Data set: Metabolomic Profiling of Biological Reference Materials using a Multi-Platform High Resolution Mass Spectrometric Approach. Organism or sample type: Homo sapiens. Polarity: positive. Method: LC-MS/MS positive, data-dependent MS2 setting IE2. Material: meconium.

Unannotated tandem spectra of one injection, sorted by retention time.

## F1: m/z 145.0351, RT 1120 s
122.0191 100
121.9660 35
99.0439 14
97.0074 6
127.0387 4
62.9292 4
71.0491 3
145.0354 2
103.9553 2
116.9658 2

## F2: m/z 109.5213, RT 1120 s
87.0040 100
96.0092 30
86.0064 4
100.0244 3
105.0033 3
72.9370 3
67.9349 3
67.0543 3
95.0114 2
82.0653 2

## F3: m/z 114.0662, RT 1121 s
72.9371 100
90.9476 45
108.9582 8
91.0573 2
114.0660 1

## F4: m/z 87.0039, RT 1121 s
72.9371 100
87.0040 61
69.0699 23
55.9346 6
72.0444 5
70.0653 4
59.0493 3
69.0337 3
77.9986 3
85.0848 2

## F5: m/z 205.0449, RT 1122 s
180.0133 100
139.9824 44
149.0227 33
140.9823 17
182.0292 17
165.9978 17
156.9971 13
116.9657 8
127.0579 7
100.9250 6

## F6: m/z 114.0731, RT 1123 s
72.9371 100
90.9476 44
108.9582 7
91.0573 3

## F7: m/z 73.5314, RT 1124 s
55.0545 100
56.0578 7
53.0389 3
59.5213 3
68.5263 2
71.0291 1
56.0498 1
61.0107 1

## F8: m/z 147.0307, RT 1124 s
124.0148 100
128.9506 73
123.9644 43
142.0254 19
88.9683 15
55.9347 14
147.0306 6
64.9273 5
105.9547 4
122.0192 4

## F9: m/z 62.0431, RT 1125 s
62.0432 100
59.5213 19
58.9980 6
56.1313 3
51.0331 3
50.1401 2

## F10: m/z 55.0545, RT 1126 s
55.0545 100
53.0389 36
53.0025 16
51.0233 1

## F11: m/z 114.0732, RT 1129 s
72.9371 100
90.9475 48
108.9581 8
91.0572 3

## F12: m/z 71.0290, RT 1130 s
59.5213 100
71.0291 84
68.5264 63
55.9347 26
58.9980 17
56.9651 14
60.0217 7
52.9365 5
61.2689 5
53.0026 5

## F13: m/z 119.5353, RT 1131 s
97.0075 100
78.9305 28
96.9410 23
91.0541 23
59.9304 16
78.9968 11
77.9332 6
102.0132 6
114.9708 5
60.9866 4

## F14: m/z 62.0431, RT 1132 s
62.0432 100
59.5213 17
58.9980 6
51.9017 3

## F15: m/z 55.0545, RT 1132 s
55.0545 100
53.0389 36
53.0025 14
53.0138 2
51.0233 2
52.9211 1

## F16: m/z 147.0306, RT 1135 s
128.9506 100
124.0148 69
123.9644 33
55.9346 18
88.9683 14
142.0256 11
70.9580 6
105.9546 4
128.9709 4
122.0189 4

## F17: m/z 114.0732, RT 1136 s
72.9371 100
90.9476 53
108.9582 11
91.0573 4
73.0467 1
55.9345 1

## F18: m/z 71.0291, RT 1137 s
59.5213 100
71.0291 76
68.5264 70
55.9346 29
58.9981 15
60.0217 15
54.0342 9
55.7746 5

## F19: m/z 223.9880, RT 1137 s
199.0442 100
156.9972 88
201.0598 44
139.9820 39
116.9660 26
197.0285 22
159.0129 19
142.9817 17
182.0287 12
185.0284 7

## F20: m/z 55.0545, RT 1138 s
55.0545 100
53.0389 36
53.0025 17
51.0233 1

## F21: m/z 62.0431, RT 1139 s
62.0432 100
59.5214 20
58.9982 6

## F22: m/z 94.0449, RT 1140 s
71.0291 100
80.0343 48
53.0389 14
92.0526 7

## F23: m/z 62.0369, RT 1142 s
62.0368 100
59.5213 21
57.0600 5

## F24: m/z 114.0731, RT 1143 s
72.9371 100
90.9476 54
108.9582 11
91.0572 4
73.0468 1
55.9346 1
72.0808 1

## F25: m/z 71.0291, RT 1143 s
59.5213 100
71.0291 81
68.5264 72
55.9346 25
58.9980 19
54.0341 10
56.9650 7
53.0026 6
53.0388 6
60.0218 5

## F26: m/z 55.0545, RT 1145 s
55.0545 100
53.0389 37
53.0025 14
53.0137 2
51.0233 2

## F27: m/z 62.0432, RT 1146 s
62.0432 100
59.5213 16
53.1943 4
57.5054 3
52.6629 3

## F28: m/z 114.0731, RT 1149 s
72.9370 100
90.9476 60
108.9581 13
91.0572 5
55.9346 1
72.0808 1
73.0467 1

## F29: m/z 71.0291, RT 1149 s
59.5213 100
71.0291 72
68.5264 70
55.9347 24
58.9980 19
56.9650 12
54.0341 7
62.1432 4
69.0269 4
52.4412 4

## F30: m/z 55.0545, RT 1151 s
55.0545 100
53.0389 35
53.0025 16
51.0233 1
